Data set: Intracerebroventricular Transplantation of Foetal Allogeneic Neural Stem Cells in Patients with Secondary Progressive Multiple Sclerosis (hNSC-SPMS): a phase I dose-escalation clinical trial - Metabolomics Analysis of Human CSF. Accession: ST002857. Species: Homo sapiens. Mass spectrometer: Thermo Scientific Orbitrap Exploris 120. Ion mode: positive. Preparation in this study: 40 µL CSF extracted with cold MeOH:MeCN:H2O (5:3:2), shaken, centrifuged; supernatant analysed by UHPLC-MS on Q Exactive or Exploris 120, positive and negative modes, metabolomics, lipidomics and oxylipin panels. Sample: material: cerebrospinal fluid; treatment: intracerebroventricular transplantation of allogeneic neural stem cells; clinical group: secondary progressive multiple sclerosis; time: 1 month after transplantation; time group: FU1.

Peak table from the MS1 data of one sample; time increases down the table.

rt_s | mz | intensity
231 | 138.9801 | 1.1e5
232 | 521.1356 | 4.1e5
232 | 125.9643 | 3.3e5
232 | 594.1584 | 2.7e5
232 | 191.0013 | 2.1e5
232 | 164.9938 | 1.7e5
232 | 84.0809 | 1.7e5
232 | 132.9767 | 9.1e4
232 | 173.0301 | 5.0e5
232 | 247.4678 | 1.9e5
232 | 631.1928 | 1.0e5
232 | 158.0964 | 9.7e4
232 | 447.0997 | 8.6e4
232 | 535.1706 | 2.6e5
232 | 193.9891 | 2.2e5
232 | 374.0980 | 1.2e5
233 | 611.1687 | 1.0e5
233 | 115.9642 | 7.4e5
233 | 115.5221 | 1.5e5
233 | 165.9941 | 1.2e5
233 | 150.0142 | 2.9e5
233 | 181.9959 | 2.5e5
233 | 338.3420 | 1.4e5
233 | 595.1559 | 1.7e5
233 | 181.0720 | 1.0e5
233 | 147.9837 | 9.5e4
234 | 318.8867 | 3.3e5
234 | 955.0489 | 2.7e5
234 | 98.0161 | 1.5e5
234 | 267.1957 | 8.2e4
234 | 593.1581 | 6.3e5
234 | 835.9809 | 5.4e5
234 | 891.8455 | 2.0e5
234 | 835.9186 | 4.2e5
234 | 787.1006 | 2.7e5
234 | 891.5125 | 2.7e5
234 | 835.7939 | 2.6e5
234 | 891.3795 | 2.3e5
234 | 891.3128 | 2.1e5
234 | 834.9840 | 1.6e5
234 | 170.9611 | 1.2e5
234 | 174.9567 | 1.1e5
234 | 91.0277 | 1.0e5
234 | 174.9534 | 5.3e5
234 | 891.4459 | 5.2e5
234 | 954.9762 | 4.4e5
234 | 955.3348 | 3.7e5
234 | 890.4458 | 2.4e5
234 | 131.9298 | 2.3e5
234 | 953.9780 | 2.0e5
234 | 954.3350 | 1.9e5
234 | 786.6304 | 1.8e5
234 | 213.9829 | 1.6e5
234 | 786.6892 | 1.6e5
234 | 320.8836 | 1.2e5
235 | 835.8581 | 3.4e5
235 | 132.0037 | 2.5e5
235 | 785.6887 | 1.6e5
235 | 786.9245 | 1.5e5
235 | 890.7140 | 1.3e5
235 | 836.1063 | 3.4e5
235 | 953.7628 | 1.9e5
235 | 835.6674 | 1.8e5
235 | 785.8057 | 1.4e5
235 | 787.0410 | 1.3e5
235 | 248.1475 | 1.2e5
235 | 101.0117 | 1.1e5
235 | 153.9485 | 7.7e4
235 | 555.1764 | 3.1e5
235 | 834.9185 | 2.9e5
235 | 890.6462 | 2.5e5
235 | 955.1918 | 2.3e5
235 | 954.0481 | 2.3e5
235 | 892.8470 | 1.6e5
235 | 955.8295 | 1.1e5
235 | 247.1666 | 9.9e4
235 | 90.9768 | 8.8e4
235 | 891.7136 | 3.9e5
235 | 891.6463 | 3.5e5
235 | 955.2644 | 3.2e5
235 | 282.9104 | 3.0e5
235 | 834.7319 | 2.3e5
235 | 891.5797 | 2.2e5
235 | 119.0294 | 1.8e5
235 | 786.8065 | 1.8e5
235 | 786.9828 | 1.7e5
235 | 98.0159 | 1.2e5
235 | 241.8839 | 1.2e5
235 | 108.5177 | 1.1e5
236 | 890.3807 | 2.4e5
236 | 885.9766 | 1.4e5
236 | 835.2328 | 1.1e5
236 | 139.0410 | 9.3e4
236 | 955.4058 | 2.5e5
236 | 891.7797 | 1.8e5
236 | 786.5725 | 1.7e5
236 | 133.9747 | 8.4e4
236 | 954.1231 | 3.7e5
236 | 834.6052 | 9.8e4
237 | 890.5145 | 2.4e5
